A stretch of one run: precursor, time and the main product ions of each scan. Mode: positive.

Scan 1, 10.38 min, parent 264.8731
ions <- data.frame(MZ = c(95.0846, 118.9407, 131.9728, 133.9695, 141.0006, 151.0962, 164.9035, 174.8909, 180.8847, 190.8716, 196.8886, 196.9104, 197.8931, 201.9742, 208.8890, 209.8849, 213.8842, 214.8888, 218.8650, 224.8997, 226.8942, 230.8899, 236.8732, 237.8856, 239.8924, 253.8912, 254.8898, 264.8758),
  y = c(224, 312, 322, 185, 161, 190, 161, 195, 288, 336, 224, 185, 156, 205, 210, 307, 361, 239, 312, 195, 999, 200, 166, 210, 219, 210, 697, 346))

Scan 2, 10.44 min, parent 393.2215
ions <- data.frame(MZ = c(135.9835, 149.0237, 167.0363, 172.8743, 192.9127, 198.9018, 201.0164, 210.8791, 218.8671, 252.9551, 282.8772, 300.2074, 311.1782, 325.1433, 327.1587, 329.1787, 338.3383, 344.8339, 345.1978, 346.8827, 347.1887, 348.1836, 348.8728, 349.1827, 350.8912, 365.2064, 371.1902, 385.8313),
  y = c(177, 363, 186, 213, 182, 168, 164, 168, 209, 186, 191, 204, 318, 177, 254, 536, 173, 236, 309, 177, 999, 164, 236, 186, 173, 563, 413, 164))

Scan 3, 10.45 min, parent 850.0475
ions <- data.frame(MZ = c(156.9572, 157.9832, 210.9565, 231.9668, 232.9082, 243.9256, 244.8722, 245.9352, 246.9194, 247.9351, 248.9174, 256.9617, 264.8186, 282.8956, 305.8687, 312.6588, 319.9324, 334.8027, 412.9232, 485.0700, 563.9641, 655.9807, 675.9891, 740.5499, 760.4646, 807.9993, 809.0052, 850.0516),
  y = c(48, 52, 60, 48, 67, 57, 79, 89, 138, 54, 60, 64, 55, 92, 57, 60, 129, 68, 52, 48, 70, 74, 195, 62, 49, 999, 97, 89))

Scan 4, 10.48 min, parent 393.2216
ions <- data.frame(MZ = c(115.9053, 134.9744, 138.9850, 149.0227, 168.9995, 178.0387, 179.0424, 180.0138, 200.0335, 208.8878, 226.8907, 278.3151, 303.1787, 307.1347, 325.1494, 327.1678, 329.1772, 337.3300, 347.1895, 348.1911, 348.8762, 349.8190, 350.8962, 353.1904, 364.2071, 366.1769, 368.8293, 377.6960),
  y = c(164, 169, 221, 324, 208, 177, 182, 238, 199, 156, 199, 221, 182, 212, 359, 281, 753, 242, 999, 631, 238, 151, 203, 234, 255, 156, 169, 177))

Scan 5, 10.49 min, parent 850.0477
ions <- data.frame(MZ = c(135.9802, 155.9811, 164.9637, 167.9473, 177.9897, 234.9569, 245.9383, 246.9217, 247.9358, 257.9510, 299.9242, 319.9322, 329.9741, 351.8793, 401.8304, 451.9579, 563.5096, 563.9606, 602.1570, 675.9952, 752.5587, 787.0073, 789.9834, 808.0007, 808.9529, 808.9993, 839.5802, 850.0547),
  y = c(57, 57, 61, 53, 55, 85, 93, 48, 53, 50, 89, 63, 56, 52, 62, 52, 65, 139, 52, 180, 50, 48, 66, 999, 55, 225, 66, 180))

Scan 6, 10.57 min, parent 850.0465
ions <- data.frame(MZ = c(173.0076, 177.9785, 218.8705, 221.0825, 245.9358, 246.9239, 247.9405, 257.9522, 290.9645, 363.7987, 422.8174, 451.9501, 532.2564, 543.9648, 563.9667, 563.9852, 581.4699, 581.7670, 629.6458, 675.9756, 710.8421, 759.7343, 786.1016, 807.3952, 808.0029, 808.9101, 809.0068, 821.8542),
  y = c(40, 46, 34, 44, 55, 53, 37, 44, 47, 32, 44, 46, 34, 65, 38, 39, 37, 36, 34, 109, 35, 34, 34, 33, 999, 34, 126, 34))

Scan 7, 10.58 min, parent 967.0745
ions <- data.frame(MZ = c(182.9708, 229.9273, 245.9415, 247.9304, 249.9026, 250.9156, 299.9186, 321.9268, 331.9833, 342.9425, 346.8974, 348.9740, 451.9309, 453.9565, 458.9358, 474.9373, 565.9783, 579.0561, 584.9225, 675.9963, 678.9766, 779.3334, 788.0356, 791.0669, 920.5204, 922.0097, 923.0137, 949.9868),
  y = c(68, 77, 102, 82, 68, 75, 68, 123, 65, 82, 68, 65, 70, 126, 68, 75, 77, 68, 68, 93, 142, 102, 70, 98, 70, 999, 312, 79))

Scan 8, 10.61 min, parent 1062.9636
ions <- data.frame(MZ = c(111.0362, 139.0710, 155.9855, 163.9873, 165.9486, 181.0215, 183.9534, 247.9387, 254.9671, 432.9369, 433.9666, 456.3065, 545.9485, 771.9907, 789.9945, 799.8024, 882.0181, 922.0289, 922.1356, 937.4843, 969.4610, 988.2117, 995.9579, 1039.8276, 1039.9462, 1040.9465, 1041.6918, 1050.9823),
  y = c(132, 200, 140, 144, 168, 152, 132, 192, 132, 132, 128, 144, 180, 128, 380, 172, 148, 176, 132, 160, 140, 128, 639, 176, 999, 136, 176, 148))

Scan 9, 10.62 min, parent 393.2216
ions <- data.frame(MZ = c(97.1063, 135.9851, 146.9845, 148.9871, 149.0228, 155.0159, 179.0525, 180.9945, 188.0158, 193.0030, 195.1213, 198.8976, 213.0220, 228.9004, 241.0584, 246.0644, 267.0872, 277.1149, 308.1427, 327.1604, 329.1758, 345.1732, 347.1873, 348.1899, 365.2008, 370.2011, 375.2174, 375.7477),
  y = c(197, 188, 281, 183, 431, 178, 206, 164, 169, 174, 155, 202, 277, 239, 178, 183, 188, 225, 197, 633, 544, 188, 999, 310, 188, 174, 178, 216))

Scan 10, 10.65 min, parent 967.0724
ions <- data.frame(MZ = c(118.8746, 167.0521, 221.1169, 223.9142, 243.9380, 247.9329, 254.9721, 296.9097, 299.9307, 338.9659, 451.9610, 523.9629, 561.6772, 565.9786, 566.9579, 573.4768, 623.7215, 628.1248, 629.6249, 631.0355, 677.9791, 744.1072, 789.9946, 807.9123, 875.0827, 922.0063, 923.0132, 923.4511),
  y = c(52, 50, 59, 78, 76, 103, 102, 68, 100, 54, 61, 79, 90, 55, 57, 115, 65, 54, 90, 72, 79, 96, 126, 54, 59, 999, 242, 63))

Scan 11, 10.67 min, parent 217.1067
ions <- data.frame(MZ = c(95.0875, 110.9075, 128.9525, 131.1293, 131.9741, 135.0762, 140.9972, 143.0045, 147.9703, 150.9865, 160.9728, 165.9736, 167.0041, 172.0089, 176.9777, 184.9590, 194.9362, 194.9909, 206.9338, 210.9317, 217.1063),
  y = c(124, 138, 117, 99, 49, 99, 102, 124, 113, 138, 85, 134, 85, 127, 120, 109, 117, 99, 106, 155, 999))

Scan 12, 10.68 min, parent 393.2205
ions <- data.frame(MZ = c(150.0098, 156.9728, 171.0464, 174.9865, 183.0085, 184.9918, 198.8941, 210.0364, 233.9424, 235.0233, 237.0268, 249.0845, 260.1227, 265.0864, 269.1005, 294.8084, 301.0587, 309.1515, 311.1656, 323.9550, 327.1630, 329.1731, 347.1837, 347.2203, 348.3528, 349.3896, 365.1994, 391.2117),
  y = c(126, 137, 141, 141, 126, 126, 159, 141, 126, 126, 126, 252, 126, 133, 137, 141, 148, 130, 133, 148, 337, 692, 999, 240, 155, 133, 370, 130))

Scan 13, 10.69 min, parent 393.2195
ions <- data.frame(MZ = c(116.9634, 140.0298, 140.9971, 149.0223, 149.9654, 150.0253, 157.0299, 159.9843, 165.0359, 172.8745, 179.0511, 183.0372, 208.9509, 212.0041, 221.0246, 225.0423, 226.8882, 245.0871, 253.0797, 281.1102, 294.8734, 305.1238, 316.8672, 325.1701, 329.1744, 347.1964, 348.1894, 365.2056),
  y = c(171, 175, 207, 271, 139, 247, 147, 163, 354, 191, 143, 167, 147, 167, 143, 139, 171, 147, 155, 271, 139, 139, 151, 215, 219, 999, 179, 179))

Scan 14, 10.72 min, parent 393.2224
ions <- data.frame(MZ = c(141.0008, 144.9999, 149.0230, 151.0216, 153.0405, 153.1860, 162.9702, 189.0222, 189.0433, 190.9995, 199.0062, 201.0187, 216.8929, 224.0723, 254.8913, 291.1365, 292.1172, 296.1225, 329.1753, 334.8495, 345.1983, 347.1903, 348.1701, 348.8134, 365.2013, 366.2032, 369.2558, 381.0157),
  y = c(88, 178, 167, 86, 97, 88, 83, 79, 103, 88, 81, 79, 103, 79, 88, 97, 86, 116, 375, 97, 156, 999, 114, 81, 233, 255, 97, 81))

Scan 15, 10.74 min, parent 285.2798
ions <- data.frame(MZ = c(89.0618, 93.0701, 96.0914, 114.9668, 141.9558, 163.1339, 186.9912, 190.8737, 199.0143, 199.9263, 203.0009, 214.9334, 224.9018, 230.8719, 237.8813, 253.8818, 257.8940, 262.0157, 262.9773, 263.0561, 263.9020, 271.9374, 279.2320, 280.8836, 285.2789),
  y = c(162, 147, 152, 122, 147, 147, 157, 122, 122, 176, 176, 142, 127, 162, 113, 113, 171, 108, 98, 176, 171, 220, 137, 132, 999))

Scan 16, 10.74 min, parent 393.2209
ions <- data.frame(MZ = c(149.0205, 156.9966, 170.9162, 172.9579, 199.1736, 205.0188, 215.0073, 225.0408, 236.8730, 255.0670, 292.8630, 293.1648, 294.2443, 322.3526, 325.1458, 326.1315, 329.1812, 329.3150, 331.1634, 339.7250, 345.1953, 347.1909, 348.8395, 349.3036, 352.2177, 365.1960, 370.2048, 385.3655),
  y = c(99, 156, 89, 147, 99, 118, 124, 109, 105, 115, 131, 118, 102, 99, 150, 128, 472, 112, 102, 121, 211, 999, 121, 140, 140, 207, 144, 191))

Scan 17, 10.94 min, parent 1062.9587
ions <- data.frame(MZ = c(138.0696, 178.9287, 229.9198, 246.9259, 273.8846, 306.8965, 321.9268, 341.9355, 407.9009, 431.9604, 453.9618, 542.8998, 626.5273, 677.9720, 678.9828, 789.9677, 790.0244, 790.9937, 893.2139, 977.9619, 995.9619, 997.0056, 1023.9500, 1037.9508, 1039.9515, 1040.9635, 1057.9648, 1060.7091),
  y = c(158, 120, 197, 113, 123, 116, 106, 123, 144, 123, 162, 137, 120, 193, 98, 158, 176, 120, 116, 113, 668, 176, 116, 257, 999, 355, 137, 148))

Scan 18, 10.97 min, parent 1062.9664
ions <- data.frame(MZ = c(246.9188, 273.8983, 321.9279, 323.9447, 339.9623, 419.0787, 424.6945, 431.9340, 434.9470, 451.9571, 453.9476, 475.9764, 564.9822, 565.9716, 566.2967, 677.9747, 789.9521, 790.0009, 790.9918, 837.2680, 925.3079, 927.2124, 990.2266, 995.9548, 1023.0894, 1039.9310, 1041.8865, 1059.9487),
  y = c(147, 131, 274, 139, 172, 147, 143, 172, 160, 135, 201, 135, 135, 422, 156, 332, 160, 422, 205, 221, 192, 213, 139, 643, 156, 999, 160, 156))

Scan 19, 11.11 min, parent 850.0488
ions <- data.frame(MZ = c(128.9620, 162.9606, 245.9288, 246.9313, 276.9727, 277.9639, 319.9404, 326.0338, 328.9728, 355.9624, 358.2765, 449.9606, 451.9438, 541.7564, 543.9764, 563.9734, 605.7629, 607.6901, 613.2172, 628.1730, 675.9846, 690.6496, 694.0020, 751.0782, 808.0010, 809.0109, 826.9777, 850.0406),
  y = c(35, 42, 58, 37, 38, 32, 40, 38, 37, 33, 40, 31, 47, 42, 31, 41, 36, 39, 32, 31, 139, 33, 72, 34, 999, 159, 33, 164))

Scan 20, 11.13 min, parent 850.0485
ions <- data.frame(MZ = c(164.9653, 173.9926, 175.9867, 183.9525, 207.9153, 245.9344, 246.9197, 247.9345, 264.9822, 281.2033, 319.9395, 350.8527, 375.8154, 529.8227, 583.9840, 591.0489, 620.7984, 629.2816, 643.8217, 656.0218, 675.9700, 711.2798, 745.3080, 795.4689, 808.0019, 808.9996, 809.9857, 850.0392),
  y = c(56, 56, 76, 43, 45, 75, 86, 76, 43, 43, 50, 46, 42, 45, 68, 47, 52, 60, 51, 45, 119, 46, 42, 45, 999, 180, 46, 145))

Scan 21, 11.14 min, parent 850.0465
ions <- data.frame(MZ = c(227.9255, 234.9691, 244.9315, 245.9367, 247.9323, 323.0278, 340.9260, 416.9322, 431.9189, 457.4072, 457.7337, 544.9651, 563.8521, 583.9899, 596.5048, 613.1151, 635.9702, 655.9672, 675.9747, 681.6276, 696.9979, 728.9091, 808.0063, 808.9553, 809.0076, 810.0166, 814.6786, 850.0557),
  y = c(64, 55, 77, 241, 192, 74, 61, 51, 60, 54, 70, 57, 96, 70, 67, 60, 80, 49, 219, 75, 71, 58, 999, 57, 119, 54, 65, 215))

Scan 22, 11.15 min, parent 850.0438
ions <- data.frame(MZ = c(165.9485, 227.9279, 237.9737, 243.9372, 245.9370, 246.9183, 299.9454, 317.9276, 324.9325, 325.0568, 337.9570, 356.9430, 366.0146, 467.2303, 476.0999, 483.2422, 509.2171, 543.9514, 563.9677, 626.6032, 628.1239, 675.9820, 754.0123, 778.3481, 782.3370, 808.0035, 809.0046, 850.0496),
  y = c(111, 59, 72, 69, 87, 77, 105, 56, 62, 57, 56, 65, 56, 59, 56, 65, 53, 83, 101, 62, 57, 125, 57, 60, 56, 999, 208, 96))

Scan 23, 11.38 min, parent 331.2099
ions <- data.frame(MZ = c(107.0849, 108.0489, 115.0387, 154.9386, 169.0894, 183.2360, 192.0625, 197.1531, 208.1273, 223.0228, 228.0745, 248.0434, 259.1149, 282.0278, 282.8788, 295.1935, 295.7833, 308.0577, 309.8752, 311.1635, 313.1418, 313.8922, 323.7988, 329.1664, 329.1902, 329.2454, 331.2096),
  y = c(65, 65, 82, 51, 70, 90, 65, 47, 76, 72, 70, 49, 55, 57, 41, 72, 59, 70, 47, 86, 100, 68, 65, 68, 117, 80, 999))

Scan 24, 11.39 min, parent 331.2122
ions <- data.frame(MZ = c(97.1022, 124.0849, 142.9678, 161.0847, 170.9139, 177.0018, 182.0066, 193.9729, 202.8976, 204.9024, 207.1172, 208.8842, 226.8907, 227.1985, 227.8896, 244.9948, 256.9474, 257.0782, 258.0508, 262.9490, 263.7284, 270.1866, 278.0089, 289.1531, 297.8816, 313.0491, 329.1898),
  y = c(527, 781, 672, 709, 545, 454, 273, 581, 400, 709, 436, 400, 854, 854, 400, 327, 345, 545, 654, 472, 709, 618, 999, 600, 690, 218, 872))

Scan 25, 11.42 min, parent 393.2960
ions <- data.frame(MZ = c(133.9708, 149.0216, 151.9833, 164.9947, 168.0400, 171.0119, 174.9834, 179.9949, 185.0112, 188.0374, 190.9492, 193.1162, 199.9878, 204.9449, 207.0312, 221.0344, 227.0468, 258.8698, 267.1898, 292.1778, 304.0282, 314.9371, 333.2025, 335.1854, 357.2466, 391.1408, 391.2534, 393.3019),
  y = c(83, 604, 225, 81, 118, 98, 104, 92, 72, 98, 75, 78, 101, 78, 75, 92, 66, 72, 118, 83, 101, 63, 101, 92, 98, 86, 78, 999))

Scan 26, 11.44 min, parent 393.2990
ions <- data.frame(MZ = c(84.0789, 84.9591, 145.0499, 149.0257, 151.9493, 152.0279, 156.0726, 181.0013, 191.0274, 193.0721, 207.0313, 220.0960, 227.0412, 233.0606, 242.8792, 249.9700, 252.0801, 253.0634, 275.0920, 308.8910, 329.1783, 365.2010, 373.0041, 379.1927, 381.7263, 384.8279, 391.2594, 393.2981),
  y = c(76, 83, 101, 270, 112, 76, 83, 115, 159, 101, 119, 97, 90, 76, 76, 119, 97, 130, 144, 94, 126, 141, 83, 141, 173, 101, 108, 999))

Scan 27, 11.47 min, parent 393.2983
ions <- data.frame(MZ = c(136.9279, 149.0271, 173.9999, 174.1046, 182.0370, 197.1405, 198.0169, 202.1133, 214.8821, 271.0983, 281.1777, 311.1643, 313.0567, 345.0226, 348.8768, 349.8113, 357.1878, 359.3512, 363.8084, 364.9757, 368.2563, 391.1955, 393.2967),
  y = c(121, 480, 183, 101, 148, 129, 137, 129, 105, 125, 195, 152, 78, 74, 94, 125, 121, 133, 55, 137, 62, 98, 999))

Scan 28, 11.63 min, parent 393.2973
ions <- data.frame(MZ = c(149.0229, 151.0286, 167.0308, 175.1139, 202.9780, 215.1059, 218.0870, 225.0594, 226.0456, 235.1297, 281.1810, 310.8287, 315.1870, 322.8204, 327.1583, 336.1877, 350.9987, 359.0323, 360.2567, 365.1978, 371.1458, 391.1667, 391.1990, 393.2938),
  y = c(335, 101, 96, 74, 98, 76, 108, 79, 93, 39, 66, 69, 76, 84, 69, 54, 71, 49, 66, 69, 62, 64, 62, 999))

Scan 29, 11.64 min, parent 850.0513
ions <- data.frame(MZ = c(98.9875, 116.9954, 149.9575, 182.1991, 182.9654, 184.0782, 185.9516, 208.9848, 212.9132, 228.9134, 244.9307, 245.9365, 259.0138, 297.1476, 299.2564, 319.9490, 431.9455, 435.3676, 523.4926, 563.9698, 586.5478, 603.0369, 675.9843, 708.6050, 785.9127, 807.9989, 809.0120, 850.0442),
  y = c(52, 60, 49, 53, 55, 50, 116, 46, 63, 78, 58, 97, 48, 46, 63, 87, 117, 46, 118, 65, 59, 52, 225, 49, 48, 999, 126, 220))

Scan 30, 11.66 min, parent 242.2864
ions <- data.frame(MZ = c(85.1003, 93.0693, 127.0506, 137.0097, 144.9462, 179.1027, 205.1284, 207.1926, 223.2143, 242.2849),
  y = c(141, 104, 124, 95, 81, 72, 95, 121, 89, 999))

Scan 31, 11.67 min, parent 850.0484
ions <- data.frame(MZ = c(89.0613, 98.9847, 149.9171, 174.9943, 175.1219, 177.1082, 177.9862, 204.1602, 211.2088, 245.9379, 281.9607, 297.2958, 299.2595, 300.2644, 331.2957, 346.9767, 350.9600, 412.3500, 419.2773, 435.3561, 458.3204, 464.9457, 547.4397, 563.9615, 568.3564, 655.9692, 807.9978, 809.0017),
  y = c(49, 261, 44, 64, 43, 45, 50, 47, 44, 223, 49, 45, 127, 104, 51, 44, 44, 45, 78, 65, 44, 55, 48, 82, 44, 73, 999, 175))

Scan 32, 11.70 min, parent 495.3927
ions <- data.frame(MZ = c(98.9840, 113.1292, 115.9641, 116.9947, 169.1980, 181.1048, 185.0919, 195.0023, 241.0802, 314.0620, 329.1996, 333.9117, 392.7763, 457.2724, 457.3403, 462.3098, 475.3546, 480.1773, 491.1698, 492.9780, 493.0202, 493.2608),
  y = c(999, 37, 46, 212, 37, 24, 43, 27, 22, 29, 21, 26, 32, 20, 212, 31, 28, 37, 34, 30, 28, 42))

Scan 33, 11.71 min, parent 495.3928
ions <- data.frame(MZ = c(98.9838, 116.9961, 137.1324, 155.0126, 165.0973, 267.1679, 285.2286, 353.1675, 422.6559, 436.3545, 457.3441),
  y = c(999, 123, 22, 39, 21, 99, 20, 21, 22, 34, 164))

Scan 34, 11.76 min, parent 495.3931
ions <- data.frame(MZ = c(80.9714, 85.1016, 98.9845, 116.9939, 267.1732, 435.3613, 457.3461, 493.2569),
  y = c(30, 29, 999, 158, 45, 30, 106, 24))

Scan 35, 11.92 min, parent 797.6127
ions <- data.frame(MZ = c(81.0672, 153.0195, 215.1456, 241.1132, 263.0637, 283.2599, 284.2727, 311.2899, 321.1900, 348.2991, 379.3406, 395.7403, 395.9959, 400.2863, 400.7769, 436.3661, 467.0150, 536.5112, 538.5317, 575.5201, 776.6380, 793.4882, 793.6512, 794.5062, 795.3287, 795.5395, 795.6247, 797.6123),
  y = c(20, 20, 39, 20, 22, 50, 24, 27, 23, 18, 22, 19, 22, 19, 22, 24, 29, 31, 20, 24, 19, 68, 24, 96, 29, 22, 36, 999))

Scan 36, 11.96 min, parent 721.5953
ions <- data.frame(MZ = c(98.9816, 109.1035, 110.1052, 116.9949, 123.0814, 124.9352, 128.1167, 131.0830, 133.0856, 159.1109, 179.0756, 184.0736, 217.7997, 282.8643, 285.8650, 291.2728, 308.2959, 308.8625, 309.2794, 311.2987, 312.2986, 317.0182, 436.3193, 510.9973, 580.5594, 598.3791, 719.5754, 721.5951),
  y = c(53, 19, 23, 27, 21, 18, 20, 17, 20, 20, 20, 42, 21, 22, 20, 22, 105, 28, 31, 48, 19, 19, 23, 18, 23, 21, 70, 999))

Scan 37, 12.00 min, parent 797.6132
ions <- data.frame(MZ = c(123.1222, 135.1190, 146.1022, 177.1161, 186.0947, 220.0344, 237.0853, 245.1561, 252.2699, 255.2353, 256.2385, 264.2721, 284.2641, 312.2343, 362.2779, 367.2517, 381.2761, 399.3941, 458.3099, 489.3948, 520.2921, 538.5414, 539.5265, 602.3770, 639.3599, 794.4990, 795.5131, 797.6169),
  y = c(34, 30, 57, 35, 34, 30, 55, 36, 29, 61, 96, 60, 39, 39, 29, 33, 32, 32, 29, 30, 40, 60, 40, 34, 38, 81, 39, 999))

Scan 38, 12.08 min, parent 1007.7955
ions <- data.frame(MZ = c(283.2639, 284.2678, 311.2955, 312.2986, 415.3441, 443.3692),
  y = c(999, 191, 899, 143, 32, 77))

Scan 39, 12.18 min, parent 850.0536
ions <- data.frame(MZ = c(98.9835, 169.9957, 212.9161, 219.2066, 228.9121, 245.9345, 246.9245, 248.9218, 299.2597, 321.9957, 339.9498, 359.9473, 368.3938, 374.2144, 388.9816, 431.9510, 435.3631, 436.3697, 471.9567, 547.0586, 675.9733, 741.4894, 807.8759, 807.9954, 808.7304, 809.0015, 813.0316, 850.0574),
  y = c(285, 59, 87, 60, 63, 147, 243, 90, 117, 59, 57, 69, 56, 60, 56, 64, 167, 62, 100, 73, 84, 64, 62, 999, 60, 285, 70, 87))

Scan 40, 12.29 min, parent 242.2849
ions <- data.frame(MZ = c(85.0981, 113.0611, 133.9745, 165.0056, 176.9105, 179.1404, 213.8703, 226.8957, 231.8968, 236.8712, 242.2861),
  y = c(203, 246, 174, 121, 130, 116, 154, 183, 154, 97, 999))

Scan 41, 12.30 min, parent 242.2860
ions <- data.frame(MZ = c(80.9436, 125.0910, 158.9643, 160.0881, 213.9051, 228.8877, 231.8960, 236.8813, 242.2822),
  y = c(178, 100, 123, 81, 100, 42, 123, 91, 999))

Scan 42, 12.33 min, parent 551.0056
ions <- data.frame(MZ = c(95.0104, 115.9629, 133.9703, 212.9145, 247.9358, 341.0708, 344.8407, 388.8329, 401.8241, 424.9723, 425.9919, 431.4919, 450.4731, 455.9933, 459.4769, 469.4853, 471.9916, 472.5221, 478.8578, 481.9976, 486.0091, 490.7770, 516.4269, 526.9944, 528.2231, 537.4937, 538.0035, 545.9537),
  y = c(230, 999, 249, 203, 240, 158, 167, 181, 271, 330, 176, 199, 158, 208, 167, 190, 212, 163, 158, 262, 163, 262, 185, 411, 163, 258, 212, 348))

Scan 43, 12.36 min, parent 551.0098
ions <- data.frame(MZ = c(95.0111, 115.9616, 117.9615, 133.9706, 134.9724, 151.9819, 166.0310, 185.9505, 245.9374, 247.9343, 254.9759, 321.9315, 337.0978, 341.9373, 384.4716, 397.8559, 443.4470, 471.9918, 480.9960, 481.4918, 500.7628, 510.4761, 526.9938, 527.4771, 528.0071, 528.9894, 537.0193, 537.5023),
  y = c(333, 999, 238, 899, 221, 355, 242, 666, 476, 999, 238, 303, 229, 199, 307, 203, 208, 459, 753, 264, 260, 221, 216, 203, 735, 649, 415, 601))

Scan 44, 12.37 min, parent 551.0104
ions <- data.frame(MZ = c(92.9451, 95.0107, 113.9645, 115.9618, 117.9581, 133.9706, 135.9701, 151.9788, 175.9888, 227.9251, 243.9418, 246.9273, 247.9341, 444.2263, 471.9901, 472.9807, 480.9890, 481.9815, 497.4774, 512.2606, 521.6215, 526.9969, 527.9995, 528.9924, 536.9958, 537.5013, 538.0057, 539.4957),
  y = c(207, 404, 175, 962, 210, 661, 167, 433, 162, 202, 149, 236, 449, 151, 287, 197, 247, 167, 226, 157, 170, 446, 675, 547, 999, 332, 385, 154))

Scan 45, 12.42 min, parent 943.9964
ions <- data.frame(MZ = c(119.0834, 135.9905, 151.1242, 159.1226, 227.1745, 287.8769, 290.9932, 295.1697, 340.1998, 369.8049, 423.6549, 479.1567, 491.4002, 543.5712, 599.4711, 614.3133, 658.5246, 677.9780, 705.1606, 745.3695, 760.5804, 762.3937, 769.2493, 771.5044, 788.8591, 807.6077, 858.4661, 943.9951),
  y = c(130, 139, 167, 142, 102, 118, 99, 102, 90, 133, 127, 99, 114, 87, 87, 102, 90, 99, 93, 99, 124, 93, 142, 93, 127, 99, 105, 999))

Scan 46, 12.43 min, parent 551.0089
ions <- data.frame(MZ = c(74.9354, 95.0101, 115.9646, 117.9605, 133.9734, 135.9702, 166.0245, 166.9461, 175.9868, 183.9554, 184.9572, 185.9502, 246.9232, 247.9331, 250.9122, 319.9437, 414.4746, 424.9935, 471.9887, 472.4926, 480.9951, 526.9939, 527.9978, 528.4948, 528.9957, 537.0021, 537.9907, 538.5126),
  y = c(141, 517, 999, 278, 727, 220, 143, 139, 181, 162, 224, 249, 239, 536, 210, 175, 193, 255, 621, 141, 494, 565, 719, 434, 361, 723, 295, 145))

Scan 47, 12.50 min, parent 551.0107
ions <- data.frame(MZ = c(95.0117, 115.9605, 117.9598, 131.9776, 133.9686, 135.1182, 151.9822, 173.9938, 188.9411, 227.9324, 245.9365, 247.9333, 249.0061, 370.9744, 415.3651, 453.9500, 480.9952, 498.5147, 527.0021, 527.4905, 527.9924, 528.4871, 536.9944, 537.5038, 537.9921, 540.9968, 543.9642, 545.9523),
  y = c(340, 742, 256, 292, 999, 265, 804, 287, 243, 340, 451, 588, 327, 270, 252, 442, 871, 261, 933, 389, 694, 477, 592, 243, 318, 234, 460, 279))

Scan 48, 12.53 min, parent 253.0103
ions <- data.frame(MZ = c(75.9320, 95.0882, 97.9930, 99.9859, 114.9649, 115.9629, 117.9989, 118.9962, 128.1036, 133.9716, 134.9690, 136.0095, 137.0880, 151.9855, 152.9803, 154.0110, 159.9672, 207.9549, 210.9199, 210.9666, 211.9799, 228.9599, 229.9586, 229.9726, 229.9993, 239.0946, 247.9669, 247.9988),
  y = c(103, 172, 88, 219, 69, 999, 147, 138, 78, 670, 100, 56, 85, 91, 100, 106, 88, 63, 119, 75, 147, 113, 97, 103, 197, 128, 836, 153))

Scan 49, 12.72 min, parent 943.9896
ions <- data.frame(MZ = c(210.9629, 221.9128, 229.9216, 282.8737, 393.7586, 410.2135, 437.6767, 446.6962, 454.7283, 468.4445, 480.8841, 488.1723, 509.0439, 530.0159, 554.7241, 585.5955, 592.8816, 680.4382, 746.4214, 751.0958, 776.1880, 795.6435, 829.6387, 857.8320, 888.6375, 922.0242, 923.0280, 943.9915),
  y = c(66, 64, 78, 82, 78, 139, 73, 80, 64, 62, 89, 73, 71, 71, 59, 66, 73, 78, 78, 66, 96, 105, 96, 66, 75, 75, 135, 999))

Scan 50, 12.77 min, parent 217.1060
ions <- data.frame(MZ = c(95.0835, 116.9698, 129.9786, 147.9748, 151.9346, 154.9386, 165.9790, 165.9938, 166.9963, 174.9396, 180.8911, 194.1000, 194.9827, 209.0522, 210.1524, 217.1050),
  y = c(92, 80, 80, 110, 128, 83, 80, 137, 128, 95, 59, 56, 98, 131, 89, 999))

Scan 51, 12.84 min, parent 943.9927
ions <- data.frame(MZ = c(156.8900, 311.1234, 336.1671, 362.7535, 403.1743, 462.9138, 500.1645, 532.6794, 579.8300, 622.6494, 653.9614, 678.7634, 708.8746, 750.7644, 756.0225, 766.7141, 819.2406, 831.4161, 854.1461, 859.3550, 861.8369, 865.4151, 871.7600, 883.8280, 896.0725, 922.0032, 923.1931, 943.9856),
  y = c(85, 98, 98, 113, 90, 90, 85, 77, 134, 74, 118, 85, 103, 77, 92, 92, 87, 90, 105, 92, 85, 116, 77, 77, 77, 95, 98, 999))

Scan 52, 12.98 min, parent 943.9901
ions <- data.frame(MZ = c(150.9775, 296.8575, 369.1397, 386.6943, 394.4333, 458.6590, 463.7408, 480.6902, 493.3610, 599.4829, 603.8571, 619.0953, 621.1917, 687.5413, 701.1027, 718.7566, 729.0084, 758.6423, 770.1736, 792.4650, 795.7708, 809.5494, 817.4887, 836.3248, 843.9571, 867.3548, 922.0630, 943.9870),
  y = c(133, 70, 67, 130, 81, 72, 70, 84, 107, 81, 70, 96, 101, 119, 67, 70, 96, 67, 93, 110, 107, 84, 70, 75, 78, 87, 116, 999))

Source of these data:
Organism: Homo sapiens
Instrument: maXis
Material: feces (swab extract)
Method: RP C18 LC-MS/MS positive, maXis qTOF
Extract: 90% ethanol
Project: AMG 500 antibiotics 09222016
Accession: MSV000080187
